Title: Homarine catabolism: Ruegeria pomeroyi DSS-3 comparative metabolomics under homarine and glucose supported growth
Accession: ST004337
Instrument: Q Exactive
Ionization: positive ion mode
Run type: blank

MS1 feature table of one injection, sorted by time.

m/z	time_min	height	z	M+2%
170.0270	0.10	1.3e5	-	-
236.0735	0.10	3.6e4	-	-
72.0451	0.12	1.6e5	-	-
100.0397	0.12	1.6e5	-	-
167.0928	0.12	1.5e5	-	-
138.0662	0.12	1.4e5	-	-
102.0554	0.12	1.4e5	-	-
115.0756	0.12	1.4e5	-	-
136.0216	0.12	1.3e5	-	-
125.0823	0.12	1.2e5	-	-
95.0189	0.12	1.2e5	-	-
113.0600	0.12	1.1e5	-	-
111.0668	0.12	1.1e5	-	-
138.9689	0.12	1.1e5	-	-
115.0505	0.12	9.3e4	-	-
97.0653	0.12	9.0e4	-	-
95.0860	0.12	9.0e4	-	-
139.1118	0.12	7.6e4	-	-
97.0401	0.12	7.4e4	-	-
109.1015	0.12	7.0e4	-	-
154.0612	0.12	5.7e4	-	-
128.0456	0.12	5.7e4	-	-
130.0977	0.12	5.4e4	-	-
226.0532	0.12	5.2e4	-	-
113.0349	0.12	5.2e4	-	-
127.0732	0.12	5.2e4	-	-
127.0504	0.12	4.8e4	-	-
70.0407	0.12	4.3e4	-	-
140.0575	0.12	4.2e4	-	-
245.0954	0.12	4.0e4	-	-
107.0859	0.12	3.9e4	-	-
108.0447	0.12	3.7e4	-	-
392.2876	0.12	3.2e4	-	-
133.0645	0.12	2.7e4	-	-
153.0908	0.12	2.1e4	-	-
70.0658	0.14	1.5e5	-	-
127.0867	0.14	1.5e5	-	-
153.0771	0.14	1.5e5	-	-
168.0690	0.14	1.4e5	-	-
116.1073	0.14	1.3e5	-	-
